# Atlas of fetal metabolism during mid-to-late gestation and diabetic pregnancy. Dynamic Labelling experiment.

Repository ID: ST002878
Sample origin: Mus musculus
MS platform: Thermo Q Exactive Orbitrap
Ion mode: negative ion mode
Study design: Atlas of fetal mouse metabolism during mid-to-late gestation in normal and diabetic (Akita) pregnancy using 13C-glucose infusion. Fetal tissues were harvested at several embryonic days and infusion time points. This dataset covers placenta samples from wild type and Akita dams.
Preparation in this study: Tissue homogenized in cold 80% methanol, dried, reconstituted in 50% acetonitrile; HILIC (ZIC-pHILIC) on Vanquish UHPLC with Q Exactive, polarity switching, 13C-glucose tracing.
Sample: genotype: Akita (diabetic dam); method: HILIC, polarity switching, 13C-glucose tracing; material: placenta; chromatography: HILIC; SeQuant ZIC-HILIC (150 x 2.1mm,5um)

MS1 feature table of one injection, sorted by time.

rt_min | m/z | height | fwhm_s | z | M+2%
11.81 | 216.9207 | 1.0e4 | 105 | - | -
11.81 | 168.0806 | 8.8e3 | 34 | - | -
11.87 | 294.9027 | 1.0e5 | 142 | - | -
11.87 | 257.9238 | 2.5e4 | 472 | - | -
11.87 | 483.9454 | 1.7e4 | 122 | - | -
11.87 | 177.9017 | 1.4e4 | 57 | - | -
11.87 | 361.0028 | 1.1e4 | 116 | - | -
11.87 | 166.0457 | 1.0e4 | 60 | - | -
11.87 | 523.9375 | 1.0e4 | 30 | - | -
11.87 | 422.8419 | 9.4e3 | 27 | - | -
11.87 | 458.8380 | 9.2e3 | 44 | - | -
11.92 | 134.8932 | 5.8e4 | 44 | - | -
11.92 | 268.9236 | 5.5e4 | 166 | - | -
11.92 | 358.8792 | 3.0e4 | 156 | - | -
11.92 | 276.9311 | 2.8e4 | 416 | - | -
11.92 | 260.9281 | 2.6e4 | 422 | - | -
11.92 | 460.8459 | 2.4e4 | 129 | - | -
11.92 | 136.8902 | 1.9e4 | 47 | - | -
11.92 | 297.9162 | 1.5e4 | 409 | - | -
11.92 | 96.9869 | 1.5e4 | 391 | - | -
11.92 | 116.9324 | 1.5e4 | 62 | - | -
11.92 | 244.8737 | 1.4e4 | 30 | - | -
11.92 | 176.9280 | 1.4e4 | 368 | - | -
11.92 | 246.8970 | 1.2e4 | 37 | - | -
11.92 | 138.9090 | 1.2e4 | 23 | - | -
11.98 | 204.9121 | 8.5e4 | 469 | - | -
11.98 | 377.9816 | 3.7e4 | 345 | - | -
11.98 | 321.0104 | 2.1e4 | 352 | - | -
11.98 | 293.8978 | 1.9e4 | 167 | - | -
11.98 | 258.9025 | 1.6e4 | 126 | - | -
11.98 | 385.8597 | 1.0e4 | 40 | - | -
11.98 | 158.0346 | 9.8e3 | 70 | - | -
11.98 | 211.1328 | 9.1e3 | 40 | - | -
11.98 | 117.0655 | 9.0e3 | 78 | - | -
12.04 | 298.9125 | 5.2e4 | 531 | - | -
12.04 | 274.9242 | 1.3e4 | 109 | - | -
12.04 | 120.9950 | 1.1e4 | 109 | - | -
12.04 | 220.8861 | 1.1e4 | 115 | - | -
12.04 | 203.0922 | 1.0e4 | 119 | - | -
12.04 | 135.0662 | 9.5e3 | 75 | - | -
12.04 | 222.9256 | 9.4e3 | 30 | - | -
12.04 | 172.9277 | 8.4e3 | 40 | - | -
12.09 | 380.8610 | 2.7e4 | 132 | - | -
12.09 | 166.0605 | 2.6e4 | 228 | - | -
12.09 | 417.9741 | 2.4e4 | 125 | - | -
12.09 | 188.0566 | 1.2e4 | 27 | - | -
12.09 | 134.0710 | 9.7e3 | 99 | - | -
12.09 | 200.0564 | 8.5e3 | 54 | - | -
12.15 | 485.1970 | 1.5e5 | 23 | 1 | -
12.15 | 208.9334 | 6.6e4 | 57 | - | -
12.15 | 286.9112 | 3.9e4 | 60 | - | -
12.15 | 507.1786 | 2.0e4 | 20 | - | -
12.15 | 288.9082 | 1.9e4 | 54 | - | -
12.15 | 272.0178 | 1.5e4 | 338 | - | -
12.15 | 286.8896 | 9.8e3 | 37 | - | -
12.20 | 345.1266 | 6.7e4 | 23 | - | -
12.20 | 367.1085 | 3.0e4 | 20 | - | -
12.20 | 542.7917 | 1.3e4 | 119 | - | -
12.20 | 185.0450 | 1.2e4 | 20 | - | -
12.20 | 246.0563 | 1.2e4 | 37 | - | -
12.20 | 326.8505 | 1.1e4 | 68 | - | -
12.20 | 426.9740 | 9.3e3 | 30 | - | -
12.20 | 437.8251 | 8.8e3 | 30 | - | -
12.20 | 180.9249 | 8.3e3 | 34 | - | -
12.20 | 135.0801 | 7.8e3 | 16 | - | -
12.26 | 194.9386 | 5.1e4 | 431 | - | -
12.26 | 210.9304 | 2.9e4 | 64 | - | -
12.26 | 187.1188 | 1.7e4 | 17 | - | -
12.26 | 473.0721 | 1.2e4 | 17 | - | -
12.26 | 461.1583 | 9.9e3 | 91 | - | -
12.26 | 316.8805 | 9.2e3 | 37 | - | -
12.32 | 159.1125 | 1.9e5 | 20 | - | -
12.32 | 217.0715 | 2.1e4 | 24 | - | -
12.32 | 482.8249 | 1.2e4 | 71 | - | -
12.32 | 229.9343 | 1.0e4 | 78 | - | -
12.37 | 221.1172 | 8.2e3 | 20 | - | -
12.43 | 156.9537 | 4.2e4 | 156 | - | -
12.43 | 420.8535 | 2.9e4 | 358 | - | -
12.43 | 305.2146 | 1.0e4 | 40 | - | -
12.48 | 213.1484 | 1.0e4 | 30 | - | -
12.54 | 292.8906 | 7.4e4 | 375 | - | -
12.54 | 310.9012 | 3.2e4 | 341 | - | -
12.54 | 142.0859 | 1.0e4 | 204 | - | -
12.54 | 87.0550 | 9.9e3 | 24 | - | -
12.54 | 327.9839 | 9.4e3 | 78 | - | -
12.54 | 116.9328 | 9.4e3 | 37 | - | -
12.54 | 523.9374 | 9.2e3 | 20 | - | -
12.54 | 150.0005 | 8.8e3 | 24 | - | -
12.54 | 230.9851 | 8.0e3 | 27 | - | -
12.60 | 364.0251 | 1.5e5 | 14 | - | -
12.60 | 216.0503 | 1.3e5 | 14 | - | -
12.60 | 386.0069 | 1.2e5 | 14 | - | -
12.60 | 110.0233 | 8.2e4 | 17 | - | -
12.60 | 172.0603 | 6.3e4 | 14 | - | -
12.60 | 146.0444 | 3.5e4 | 20 | - | -
12.60 | 94.9761 | 2.1e4 | 213 | - | -
12.60 | 259.9199 | 1.5e4 | 511 | - | -
12.60 | 196.0606 | 1.5e4 | 13 | - | -
12.60 | 154.0495 | 1.1e4 | 60 | - | -
12.60 | 126.0295 | 1.0e4 | 40 | - | -
12.60 | 180.9595 | 8.2e3 | 27 | - | -
12.65 | 166.9560 | 1.6e4 | 393 | - | -
12.65 | 442.8337 | 1.2e4 | 74 | - | -
12.65 | 153.0907 | 1.1e4 | 83 | - | -
12.65 | 162.0295 | 1.1e4 | 88 | - | -
12.65 | 172.9913 | 1.1e4 | 80 | - | -
12.65 | 149.0342 | 1.1e4 | 84 | - | -
12.65 | 122.0315 | 9.4e3 | 133 | - | -
12.65 | 260.9172 | 8.6e3 | 37 | - | -
12.71 | 280.9021 | 5.8e4 | 544 | - | -
12.71 | 290.0283 | 2.1e4 | 602 | - | -
12.71 | 385.8597 | 1.1e4 | 40 | - | -
12.71 | 392.8327 | 1.0e4 | 17 | - | -
12.77 | 313.9300 | 1.1e4 | 40 | - | -
12.82 | 124.0059 | 2.1e5 | 13 | - | -
12.82 | 359.8902 | 1.3e4 | 142 | - | -
12.82 | 262.1439 | 9.9e3 | 33 | - | -
12.87 | 208.0967 | 1.3e4 | 455 | - | -
12.87 | 239.0587 | 1.2e4 | 46 | - | -
12.87 | 141.0543 | 1.2e4 | 187 | - | -
12.93 | 229.0793 | 6.5e4 | 36 | - | -
12.93 | 462.9896 | 5.2e4 | 33 | - | -
12.93 | 356.1848 | 3.9e4 | 29 | - | -
12.93 | 337.1845 | 3.4e4 | 26 | - | -
12.93 | 327.0304 | 2.5e4 | 23 | - | -
12.93 | 412.9917 | 2.4e4 | 23 | - | -
12.93 | 502.9819 | 2.3e4 | 29 | - | -
12.93 | 340.0466 | 2.2e4 | 20 | - | -
12.93 | 478.9632 | 2.1e4 | 23 | - | -
12.93 | 631.0761 | 1.9e4 | 16 | - | -
12.93 | 568.9524 | 1.6e4 | 26 | - | -
12.93 | 281.1497 | 1.3e4 | 223 | - | -
12.93 | 185.0449 | 1.2e4 | 40 | - | -
12.93 | 140.9849 | 1.0e4 | 106 | - | -
12.93 | 126.0182 | 1.0e4 | 83 | - | -
12.93 | 158.0808 | 8.4e3 | 20 | - | -
12.98 | 357.0255 | 1.6e5 | 23 | 1 | -
12.98 | 155.9455 | 1.5e5 | 388 | 1 | -
12.98 | 291.0542 | 1.4e5 | 23 | - | -
12.98 | 115.9193 | 1.0e5 | 404 | - | -
12.98 | 397.0178 | 7.7e4 | 26 | - | -
12.98 | 210.0847 | 5.2e4 | 33 | - | -
12.98 | 300.0543 | 5.1e4 | 20 | - | -
12.98 | 459.1410 | 4.6e4 | 16 | - | -
12.98 | 143.0812 | 4.6e4 | 29 | - | -
12.98 | 251.0616 | 4.5e4 | 20 | - | -
12.98 | 265.0562 | 4.1e4 | 20 | - | -
12.98 | 372.9994 | 4.0e4 | 23 | - | -
12.98 | 144.0441 | 3.7e4 | 688 | - | -
12.98 | 146.0940 | 3.7e4 | 23 | - | -
12.98 | 525.1122 | 3.7e4 | 16 | - | -
12.98 | 230.0747 | 3.1e4 | 29 | - | -
12.98 | 141.0655 | 3.1e4 | 29 | - | -
12.98 | 419.1484 | 3.0e4 | 16 | - | -
12.98 | 488.9811 | 3.0e4 | 23 | - | -
12.98 | 307.0279 | 2.9e4 | 23 | - | -
12.98 | 406.0181 | 2.8e4 | 23 | - | -
12.98 | 440.1043 | 2.7e4 | 23 | - | -
12.98 | 565.1046 | 2.5e4 | 16 | - | -
12.98 | 448.9884 | 2.4e4 | 23 | - | -
12.98 | 269.0723 | 2.3e4 | 20 | - | -
12.98 | 374.1329 | 2.2e4 | 16 | - | -
12.98 | 334.1408 | 2.0e4 | 20 | - | -
12.98 | 329.1586 | 2.0e4 | 16 | - | -
12.98 | 199.0686 | 1.9e4 | 26 | - | -
12.98 | 482.9720 | 1.7e4 | 16 | - | -
12.98 | 480.0966 | 1.7e4 | 20 | - | -
12.98 | 457.0185 | 1.6e4 | 13 | - | -
12.98 | 381.2018 | 1.4e4 | 349 | - | -
12.98 | 582.9304 | 1.4e4 | 20 | - | -
12.98 | 172.9488 | 1.3e4 | 203 | - | -
12.98 | 200.1724 | 1.2e4 | 99 | - | -
12.98 | 215.0918 | 1.2e4 | 140 | - | -
12.98 | 215.0553 | 1.0e4 | 70 | - | -
13.04 | 174.9534 | 1.2e5 | 391 | - | -
13.04 | 194.0898 | 9.0e4 | 33 | - | -
13.04 | 181.0579 | 4.0e4 | 26 | - | -
13.04 | 223.0868 | 3.1e4 | 20 | - | -
13.04 | 287.0378 | 2.3e4 | 20 | - | -
13.04 | 145.1019 | 2.1e4 | 16 | - | -
13.04 | 263.0794 | 1.5e4 | 13 | - | -
13.04 | 588.9403 | 1.5e4 | 13 | - | -
13.04 | 504.9541 | 1.5e4 | 13 | - | -
13.04 | 386.1807 | 1.4e4 | 132 | - | -
13.04 | 604.9132 | 1.3e4 | 16 | - | -
13.04 | 205.0762 | 1.2e4 | 13 | - | -
13.04 | 584.9260 | 1.1e4 | 16 | - | -
13.04 | 255.0388 | 1.1e4 | 33 | - | -
13.04 | 331.0463 | 9.4e3 | 13 | - | -
13.04 | 132.0288 | 9.3e3 | 50 | - | -
13.04 | 145.0857 | 8.6e3 | 26 | - | -
13.09 | 173.9561 | 1.9e5 | 391 | - | -
13.09 | 126.0545 | 3.1e4 | 66 | - | -
13.09 | 294.1781 | 1.6e4 | 672 | - | -
13.09 | 172.9644 | 1.4e4 | 26 | - | -
13.09 | 110.0709 | 1.2e4 | 152 | - | -
13.09 | 168.0572 | 1.0e4 | 46 | - | -
13.09 | 116.9194 | 9.5e3 | 59 | - | -
13.15 | 126.9036 | 1.4e4 | 626 | - | -
13.15 | 291.1991 | 1.1e4 | 23 | - | -
13.20 | 461.1581 | 1.0e4 | 49 | - | -
13.20 | 120.9951 | 9.6e3 | 13 | - | -
13.20 | 294.8874 | 9.4e3 | 29 | - | -
13.25 | 258.9201 | 7.7e4 | 700 | - | -
13.25 | 233.9231 | 6.2e4 | 355 | - | -
13.25 | 203.0557 | 4.7e4 | 53 | - | -
13.25 | 205.0527 | 1.1e4 | 16 | - | -
13.25 | 286.9240 | 1.1e4 | 23 | - | -
13.31 | 94.9760 | 2.2e4 | 99 | - | -
13.31 | 293.8977 | 1.5e4 | 176 | - | -
13.31 | 274.9241 | 8.2e3 | 16 | - | -
13.36 | 321.8941 | 1.3e4 | 23 | - | -
13.36 | 316.8808 | 1.2e4 | 30 | - | -
13.36 | 254.9058 | 9.5e3 | 23 | - | -
13.36 | 416.8519 | 8.4e3 | 16 | - | -
13.42 | 304.8998 | 1.0e4 | 20 | - | -
13.47 | 234.9204 | 4.4e4 | 341 | - | -
13.47 | 253.0853 | 1.2e4 | 322 | - | -
13.53 | 156.9428 | 8.8e4 | 394 | - | -
13.53 | 341.1905 | 4.6e4 | 20 | - | -
13.53 | 136.9350 | 2.2e4 | 374 | - | -
13.53 | 447.0059 | 2.0e4 | 23 | - | -
13.53 | 384.1286 | 1.7e4 | 17 | - | -
13.53 | 103.0386 | 1.3e4 | 199 | - | -
13.53 | 455.0131 | 1.1e4 | 13 | - | -
13.58 | 235.0777 | 1.8e5 | 23 | 1 | -
13.58 | 156.0764 | 1.4e5 | 23 | - | -
13.58 | 301.0496 | 1.3e5 | 23 | - | -
13.58 | 369.1965 | 1.3e5 | 17 | - | -
13.58 | 341.0418 | 6.4e4 | 23 | - | -
13.58 | 407.0135 | 5.6e4 | 23 | - | -
13.58 | 231.0619 | 4.4e4 | 20 | - | -
13.58 | 391.1787 | 3.7e4 | 13 | - | -
13.58 | 279.0677 | 3.5e4 | 20 | - | -
13.58 | 284.0708 | 3.1e4 | 20 | - | -
13.58 | 317.0234 | 2.9e4 | 23 | - | -
13.58 | 384.1910 | 2.8e4 | 23 | - | -
13.58 | 362.1466 | 2.7e4 | 17 | - | -
13.58 | 413.1605 | 2.6e4 | 13 | - | -
13.58 | 385.0316 | 2.3e4 | 23 | - | -
13.58 | 211.0590 | 2.3e4 | 27 | - | -
13.58 | 293.0625 | 2.2e4 | 20 | - | -
13.58 | 251.0518 | 1.9e4 | 17 | - | -
13.58 | 357.0157 | 1.7e4 | 17 | - | -
13.58 | 422.9872 | 1.6e4 | 17 | - | -
13.58 | 315.0440 | 1.6e4 | 17 | - | -
13.58 | 238.0910 | 1.6e4 | 20 | - | -
13.58 | 233.0588 | 1.5e4 | 13 | - | -
13.58 | 512.9771 | 1.5e4 | 17 | - | -
13.58 | 367.0207 | 1.5e4 | 13 | - | -
13.58 | 337.0259 | 1.4e4 | 13 | - | -
13.58 | 343.0623 | 1.0e4 | 27 | - | -
13.64 | 174.1004 | 4.9e4 | 23 | - | -
13.64 | 235.1203 | 4.6e4 | 515 | - | -
13.64 | 174.9607 | 2.6e4 | 375 | - | -
13.64 | 246.0562 | 1.7e4 | 40 | - | -
13.64 | 257.0857 | 1.3e4 | 17 | - | -
13.64 | 417.1783 | 1.3e4 | 40 | - | -
13.64 | 260.1283 | 1.3e4 | 196 | - | -
13.64 | 271.2270 | 9.9e3 | 33 | - | -
13.69 | 124.0059 | 2.0e5 | 23 | - | -
13.69 | 144.9740 | 3.0e4 | 169 | - | -
13.69 | 118.0495 | 2.5e4 | 265 | - | -
13.69 | 146.0444 | 1.8e4 | 23 | - | -
13.69 | 130.0495 | 1.5e4 | 521 | - | -
13.69 | 175.0236 | 1.4e4 | 17 | - | -
13.69 | 132.0288 | 1.2e4 | 36 | - | -
13.75 | 209.0895 | 1.8e4 | 193 | - | -
13.75 | 134.8932 | 1.4e4 | 56 | - | -
13.75 | 172.9645 | 1.1e4 | 56 | - | -
13.75 | 180.0765 | 9.2e3 | 30 | - | -
13.80 | 236.1043 | 1.9e4 | 776 | - | -
13.80 | 197.9567 | 1.7e4 | 557 | - | -
13.80 | 253.9052 | 1.2e4 | 146 | - | -
13.80 | 116.0784 | 1.1e4 | 133 | - | -
13.80 | 242.1030 | 9.3e3 | 46 | - | -
13.80 | 227.1642 | 8.7e3 | 40 | - | -
13.80 | 246.8969 | 8.2e3 | 23 | - | -
13.86 | 440.8585 | 1.1e4 | 43 | - | -
13.86 | 172.9277 | 8.4e3 | 46 | - | -
13.92 | 208.9334 | 6.2e4 | 66 | - | -
13.92 | 220.9351 | 5.0e4 | 570 | - | -
13.92 | 359.8902 | 9.9e3 | 26 | - | -
13.97 | 137.9391 | 3.6e4 | 166 | - | -
13.97 | 286.9110 | 3.5e4 | 69 | - | -
13.97 | 210.9304 | 2.6e4 | 63 | - | -
13.97 | 288.9079 | 1.6e4 | 59 | - | -
13.97 | 258.9025 | 1.1e4 | 103 | - | -
13.97 | 215.0552 | 9.1e3 | 23 | - | -
13.97 | 275.9344 | 8.7e3 | 20 | - | -
13.97 | 260.9171 | 8.4e3 | 20 | - | -
14.02 | 398.8714 | 1.5e4 | 223 | - | -
14.02 | 321.8942 | 1.2e4 | 127 | - | -
14.02 | 153.0907 | 9.2e3 | 13 | - | -
14.08 | 135.9437 | 1.0e5 | 116 | - | -
14.08 | 109.9406 | 1.2e4 | 23 | - | -
14.08 | 274.9242 | 9.8e3 | 73 | - | -
14.08 | 536.7832 | 7.6e3 | 20 | - | -
14.13 | 498.8296 | 1.0e4 | 100 | - | -
14.13 | 149.0535 | 1.0e4 | 23 | - | -
14.19 | 350.8593 | 2.0e4 | 197 | - | -
14.24 | 222.9258 | 1.1e4 | 79 | - | -
14.24 | 147.0549 | 9.9e3 | 27 | - | -
14.24 | 232.0829 | 8.9e3 | 17 | - | -
14.24 | 154.0495 | 8.3e3 | 23 | - | -
14.30 | 221.0808 | 1.2e4 | 442 | - | -
14.30 | 438.8638 | 9.6e3 | 36 | - | -
14.36 | 162.9589 | 2.1e5 | 106 | - | -
14.36 | 442.8331 | 1.1e4 | 43 | - | -
14.41 | 244.1654 | 3.3e4 | 23 | - | -
14.41 | 281.9018 | 1.3e4 | 295 | - | -
14.41 | 294.8876 | 1.1e4 | 63 | - | -
14.41 | 168.0805 | 9.8e3 | 149 | - | -
14.41 | 204.0878 | 9.7e3 | 90 | - | -
14.47 | 293.8902 | 1.7e4 | 364 | - | -
14.47 | 221.1172 | 9.3e3 | 30 | - | -
14.47 | 432.8969 | 8.9e3 | 33 | - | -
14.52 | 209.1007 | 4.8e4 | 23 | - | -
14.52 | 234.9320 | 2.0e4 | 574 | - | -
14.52 | 192.0737 | 2.0e4 | 13 | - | -
14.52 | 170.0920 | 1.9e4 | 17 | - | -
14.52 | 221.1536 | 1.8e4 | 605 | - | -
14.52 | 482.8236 | 1.3e4 | 219 | - | -
14.52 | 117.0655 | 1.2e4 | 109 | - | -
14.52 | 172.9506 | 1.1e4 | 70 | - | -
14.58 | 249.0935 | 1.8e4 | 17 | - | -
14.58 | 279.9058 | 1.6e4 | 485 | - | -
14.58 | 166.0457 | 1.1e4 | 196 | - | -
14.58 | 315.0650 | 1.1e4 | 13 | - | -
14.58 | 137.0454 | 9.2e3 | 50 | - | -
14.58 | 248.0786 | 8.6e3 | 17 | - | -
14.63 | 264.1596 | 1.1e4 | 216 | - | -
14.63 | 158.0457 | 1.1e4 | 27 | - | -
14.63 | 132.0189 | 1.1e4 | 30 | - | -
14.63 | 196.0614 | 9.9e3 | 50 | - | -
14.63 | 122.0314 | 8.5e3 | 50 | - | -
14.69 | 520.8079 | 2.0e4 | 428 | - | -
14.69 | 239.0586 | 1.0e4 | 37 | - | -
14.69 | 218.0672 | 9.9e3 | 20 | - | -
14.69 | 168.0571 | 9.8e3 | 37 | - | -
14.75 | 299.9122 | 9.6e3 | 63 | - | -
14.75 | 242.1030 | 9.2e3 | 63 | - | -
14.80 | 262.9186 | 1.0e4 | 157 | - | -
14.80 | 313.9300 | 9.4e3 | 76 | - | -
14.86 | 299.2581 | 7.2e3 | 30 | - | -
14.91 | 438.8639 | 1.2e4 | 60 | - | -
14.91 | 97.0281 | 1.0e4 | 136 | - | -
14.91 | 461.1583 | 9.0e3 | 27 | - | -
14.97 | 180.0766 | 1.0e4 | 63 | - | -
14.97 | 140.9849 | 9.7e3 | 97 | - | -
14.97 | 216.9207 | 8.8e3 | 27 | - | -
14.97 | 139.0386 | 8.6e3 | 17 | - | -
15.02 | 120.9950 | 1.4e4 | 275 | - | -
15.02 | 286.9241 | 1.1e4 | 86 | - | -
15.02 | 135.0801 | 9.9e3 | 27 | - | -
15.08 | 359.8904 | 1.0e4 | 63 | - | -
15.14 | 498.7993 | 1.6e4 | 305 | - | -
15.19 | 542.7903 | 1.4e4 | 243 | - | -
15.25 | 135.0297 | 1.2e4 | 106 | - | -
15.25 | 442.8325 | 1.2e4 | 40 | - | -
15.30 | 476.8177 | 3.3e4 | 382 | - | -
15.30 | 94.9825 | 2.2e4 | 87 | - | -
15.30 | 158.9427 | 1.3e4 | 40 | - | -
15.36 | 137.9391 | 3.1e4 | 277 | - | -
15.36 | 483.9454 | 1.4e4 | 169 | - | -
15.36 | 382.8638 | 1.1e4 | 53 | - | -
15.36 | 393.9553 | 1.0e4 | 126 | - | -
15.36 | 492.7919 | 9.9e3 | 57 | - | -
15.41 | 153.0907 | 8.9e3 | 53 | - | -
15.47 | 248.0787 | 7.9e3 | 37 | - | -
15.58 | 168.0805 | 1.1e4 | 40 | - | -
15.63 | 338.8633 | 1.1e4 | 37 | - | -
15.63 | 226.0722 | 1.0e4 | 47 | - | -
15.63 | 115.0287 | 9.5e3 | 84 | - | -
15.63 | 225.0881 | 8.0e3 | 20 | - | -
15.75 | 131.0700 | 1.2e4 | 407 | - | -
15.75 | 246.0563 | 9.0e3 | 20 | - | -
15.75 | 209.9330 | 9.0e3 | 27 | - | -
15.75 | 220.9475 | 8.5e3 | 30 | - | -
15.80 | 208.9334 | 8.3e4 | 67 | - | -
15.80 | 286.9111 | 4.5e4 | 70 | - | -
15.80 | 210.9304 | 3.7e4 | 67 | - | -
15.80 | 288.9082 | 2.2e4 | 67 | - | -
15.80 | 396.8336 | 1.2e4 | 34 | - | -
15.80 | 536.7832 | 1.1e4 | 110 | - | -
15.80 | 260.9171 | 1.0e4 | 34 | - | -
15.86 | 417.1784 | 1.1e4 | 34 | - | -
15.86 | 168.0571 | 1.0e4 | 57 | - | -
15.86 | 174.0771 | 9.4e3 | 37 | - | -
15.86 | 294.8874 | 8.2e3 | 37 | - | -
15.91 | 97.0281 | 1.1e4 | 93 | - | -
15.91 | 231.0051 | 1.0e4 | 209 | - | -
15.91 | 117.0444 | 9.3e3 | 74 | - | -
15.97 | 158.0709 | 9.6e3 | 23 | - | -
16.09 | 71.0124 | 1.2e4 | 64 | - | -
16.09 | 239.0586 | 1.1e4 | 70 | - | -
16.09 | 174.9457 | 9.7e3 | 80 | - | -
16.14 | 172.9912 | 1.2e4 | 160 | - | -
16.14 | 128.0703 | 1.2e4 | 150 | - | -
16.19 | 181.0605 | 1.0e4 | 31 | - | -
